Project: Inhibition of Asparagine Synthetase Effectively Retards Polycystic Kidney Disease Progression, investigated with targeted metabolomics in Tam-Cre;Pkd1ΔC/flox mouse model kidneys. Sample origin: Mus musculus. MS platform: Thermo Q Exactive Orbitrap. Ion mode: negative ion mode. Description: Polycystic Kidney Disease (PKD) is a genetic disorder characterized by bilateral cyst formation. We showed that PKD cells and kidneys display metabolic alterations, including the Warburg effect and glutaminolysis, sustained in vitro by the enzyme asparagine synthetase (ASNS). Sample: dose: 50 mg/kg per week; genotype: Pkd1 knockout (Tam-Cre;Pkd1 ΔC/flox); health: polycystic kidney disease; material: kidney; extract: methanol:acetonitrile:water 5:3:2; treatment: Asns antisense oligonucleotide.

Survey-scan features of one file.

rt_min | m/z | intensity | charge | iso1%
0.69 | 480.123 | 2.5e5 | - | -
0.69 | 478.975 | 2.1e5 | - | -
0.69 | 222.015 | 2.0e5 | - | -
0.69 | 438.004 | 1.9e5 | - | -
0.69 | 426.982 | 1.8e5 | - | -
0.69 | 316.984 | 1.6e5 | - | -
0.69 | 171.048 | 1.5e5 | - | -
0.69 | 273.998 | 1.4e5 | - | -
0.69 | 562.126 | 1.4e5 | - | -
0.69 | 548.110 | 1.1e5 | - | -
0.69 | 602.010 | 1.0e5 | - | -
0.69 | 644.129 | 1.0e5 | - | -
0.69 | 290.187 | 8.9e4 | - | -
0.69 | 410.009 | 8.4e4 | - | -
0.69 | 164.957 | 6.6e4 | - | -
0.69 | 726.132 | 6.0e4 | - | -
0.70 | 523.001 | 5.9e5 | 1 | 14
0.70 | 427.019 | 5.8e5 | - | -
0.70 | 331.000 | 5.4e5 | - | -
0.70 | 701.023 | 4.3e5 | - | -
0.70 | 194.989 | 4.0e5 | - | -
0.70 | 413.003 | 3.3e5 | - | -
0.70 | 605.004 | 3.2e5 | - | -
0.70 | 452.020 | 2.9e5 | - | -
0.70 | 509.022 | 2.8e5 | - | -
0.70 | 410.987 | 2.6e5 | - | -
0.70 | 574.994 | 2.6e5 | - | -
0.70 | 656.997 | 2.4e5 | - | -
0.70 | 642.981 | 2.4e5 | - | -
0.70 | 492.991 | 2.3e5 | - | -
0.70 | 687.007 | 2.3e5 | - | -
0.70 | 344.979 | 2.3e5 | - | -
0.70 | 560.978 | 2.1e5 | - | -
0.70 | 783.026 | 1.9e5 | - | -
0.70 | 508.985 | 1.9e5 | - | -
0.70 | 396.972 | 1.8e5 | - | -
0.70 | 328.984 | 1.5e5 | - | -
0.70 | 534.023 | 1.5e5 | - | -
0.70 | 724.984 | 1.5e5 | - | -
0.70 | 170.044 | 1.4e5 | - | -
0.70 | 520.007 | 1.4e5 | - | -
0.70 | 282.958 | 1.2e5 | - | -
0.70 | 616.026 | 1.1e5 | - | -
0.70 | 364.961 | 9.3e4 | - | -
0.70 | 672.991 | 7.9e4 | - | -
0.70 | 591.025 | 7.6e4 | - | -
0.70 | 294.068 | 7.4e4 | - | -
0.70 | 715.039 | 5.5e5 | 1 | 24
0.70 | 227.101 | 2.4e5 | - | -
0.70 | 156.028 | 2.1e5 | - | -
0.70 | 740.958 | 2.0e5 | - | -
0.70 | 797.041 | 1.6e5 | - | -
0.70 | 317.977 | 1.4e5 | - | -
0.70 | 213.086 | 1.4e5 | - | -
0.70 | 822.961 | 1.4e5 | - | -
0.70 | 784.984 | 1.1e5 | - | -
0.70 | 171.028 | 1.1e5 | - | -
0.70 | 480.985 | 9.7e4 | - | -
0.70 | 606.962 | 9.1e4 | - | -
0.70 | 904.964 | 8.6e4 | - | -
0.70 | 391.107 | 6.9e4 | - | -
0.70 | 538.975 | 6.0e5 | 1 | 16
0.70 | 716.997 | 5.3e5 | 1 | 20
0.70 | 456.972 | 4.8e5 | - | -
0.70 | 620.978 | 3.0e5 | 1 | 27
0.70 | 799.000 | 2.5e5 | - | -
0.70 | 702.981 | 2.4e5 | - | -
0.70 | 813.015 | 2.4e5 | - | -
0.70 | 262.976 | 1.7e5 | - | -
0.70 | 145.098 | 1.7e5 | - | -
0.70 | 124.002 | 1.3e5 | - | -
0.70 | 549.997 | 1.2e5 | - | -
0.70 | 402.037 | 1.1e5 | - | -
0.70 | 800.957 | 1.1e5 | - | -
0.70 | 881.003 | 1.1e5 | - | -
0.70 | 385.991 | 1.0e5 | - | -
0.70 | 442.956 | 1.0e5 | - | -
0.70 | 651.008 | 1.0e5 | - | -
0.70 | 896.977 | 9.2e4 | - | -
0.70 | 632.000 | 8.0e4 | - | -
0.70 | 453.978 | 7.2e4 | - | -
0.70 | 617.984 | 5.7e4 | - | -
0.71 | 732.971 | 4.1e5 | - | -
0.71 | 97.041 | 2.5e5 | - | -
0.71 | 636.952 | 2.3e5 | - | -
0.71 | 828.989 | 2.0e5 | - | -
0.71 | 487.000 | 2.0e5 | - | -
0.71 | 718.955 | 1.8e5 | - | -
0.71 | 658.955 | 1.6e5 | - | -
0.71 | 754.973 | 1.6e5 | - | -
0.71 | 467.994 | 1.1e5 | - | -
0.71 | 912.951 | 1.1e5 | - | -
0.71 | 540.933 | 7.3e4 | - | -
0.71 | 651.971 | 1.4e5 | - | -
0.71 | 554.988 | 1.3e5 | - | -
0.71 | 830.948 | 1.3e5 | - | -
0.71 | 910.992 | 1.1e5 | - | -
0.71 | 524.959 | 1.0e5 | - | -
0.71 | 143.979 | 7.1e4 | - | -
0.71 | 283.264 | 6.9e4 | - | -
0.72 | 747.989 | 1.3e5 | - | -
0.72 | 668.940 | 1.1e5 | - | -
0.72 | 562.936 | 1.0e5 | - | -
0.72 | 928.925 | 8.5e4 | - | -
0.72 | 816.932 | 7.3e4 | - | -
0.72 | 72.112 | 5.3e4 | - | -
0.72 | 652.926 | 1.7e5 | - | -
0.72 | 733.974 | 9.5e4 | - | -
0.72 | 221.984 | 9.0e4 | - | -
0.72 | 277.995 | 6.9e4 | - | -
0.72 | 321.003 | 5.8e4 | - | -
0.73 | 374.969 | 5.4e5 | 1 | 9
0.73 | 814.974 | 2.2e5 | - | -
0.73 | 608.957 | 6.0e4 | - | -
0.73 | 758.890 | 5.8e4 | - | -
0.74 | 280.945 | 6.7e4 | - | -
0.74 | 644.940 | 6.8e4 | - | -
0.74 | 824.918 | 6.6e4 | - | -
0.74 | 630.960 | 6.2e4 | - | -
0.74 | 264.016 | 6.2e4 | - | -
0.74 | 128.996 | 6.2e4 | - | -
0.75 | 292.966 | 3.3e5 | - | -
0.75 | 405.962 | 1.6e5 | - | -
0.75 | 584.959 | 8.6e4 | - | -
0.75 | 481.983 | 8.1e4 | - | -
0.75 | 862.895 | 7.3e4 | - | -
0.75 | 457.975 | 7.2e4 | - | -
0.75 | 572.919 | 6.8e4 | - | -
0.75 | 788.920 | 6.7e4 | - | -
0.75 | 616.944 | 6.0e4 | - | -
0.75 | 326.111 | 5.7e4 | - | -
0.75 | 341.197 | 5.7e4 | - | -
0.75 | 673.950 | 5.7e4 | - | -
0.75 | 554.949 | 3.0e5 | - | -
0.75 | 672.971 | 2.4e5 | - | -
0.75 | 576.952 | 2.2e5 | - | -
0.75 | 135.031 | 1.7e5 | - | -
0.75 | 518.949 | 1.7e5 | - | -
0.75 | 734.929 | 1.7e5 | - | -
0.75 | 120.032 | 1.6e5 | - | -
0.75 | 361.993 | 1.2e5 | - | -
0.75 | 606.999 | 1.2e5 | - | -
0.75 | 632.918 | 1.0e5 | - | -
0.75 | 460.965 | 9.0e4 | - | -
0.75 | 607.945 | 8.1e4 | - | -
0.75 | 414.962 | 7.6e4 | - | -
0.75 | 548.957 | 7.2e4 | - | -
0.75 | 398.981 | 6.8e4 | - | -
0.75 | 134.047 | 6.5e4 | - | -
0.75 | 744.911 | 5.9e4 | - | -
0.75 | 780.933 | 5.4e4 | - | -
0.75 | 584.939 | 4.9e5 | - | -
0.75 | 224.978 | 4.3e5 | - | -
0.75 | 502.935 | 3.5e5 | - | -
0.75 | 444.951 | 3.4e5 | - | -
0.75 | 428.977 | 3.4e5 | - | -
0.75 | 622.915 | 3.1e5 | - | -
0.75 | 426.961 | 2.8e5 | - | -
0.75 | 494.949 | 2.5e5 | - | -
0.75 | 390.943 | 2.4e5 | - | -
0.75 | 510.980 | 1.8e5 | - | -
0.75 | 556.944 | 1.7e5 | - | -
0.75 | 406.956 | 1.6e5 | - | -
0.75 | 412.946 | 1.5e5 | - | -
0.75 | 346.019 | 1.3e5 | - | -
0.75 | 255.107 | 1.1e5 | - | -
0.75 | 586.937 | 1.1e5 | - | -
0.75 | 378.962 | 1.0e5 | - | -
0.75 | 950.927 | 9.5e4 | - | -
0.75 | 870.882 | 7.6e4 | - | -
0.75 | 497.957 | 7.4e4 | - | -
0.75 | 636.993 | 7.2e4 | - | -
0.75 | 654.923 | 7.1e4 | - | -
0.75 | 608.940 | 6.6e4 | - | -
0.75 | 638.948 | 6.4e4 | - | -
0.75 | 690.943 | 6.0e4 | - | -
0.75 | 714.922 | 5.4e4 | - | -
0.75 | 684.913 | 5.3e4 | - | -
0.76 | 78.919 | 5.4e5 | - | -
0.76 | 157.994 | 3.4e5 | - | -
0.76 | 748.945 | 3.4e5 | 1 | 19
0.76 | 524.938 | 3.0e5 | - | -
0.76 | 540.970 | 3.0e5 | - | -
0.76 | 352.945 | 2.8e5 | - | -
0.76 | 690.903 | 2.7e5 | - | -
0.76 | 173.104 | 2.5e5 | - | -
0.76 | 526.954 | 2.1e5 | - | -
0.76 | 264.971 | 1.9e5 | - | -
0.76 | 720.892 | 1.4e5 | - | -
0.76 | 748.985 | 1.2e5 | - | -
0.76 | 488.920 | 1.2e5 | - | -
0.76 | 838.935 | 1.2e5 | 1 | 46
0.76 | 646.934 | 1.1e5 | - | -
0.76 | 127.997 | 1.1e5 | - | -
0.76 | 818.869 | 1.1e5 | - | -
0.76 | 578.910 | 9.3e4 | - | -
0.76 | 430.935 | 8.7e4 | - | -
0.76 | 504.933 | 8.6e4 | - | -
0.76 | 422.930 | 7.7e4 | - | -
0.76 | 362.988 | 7.5e4 | - | -
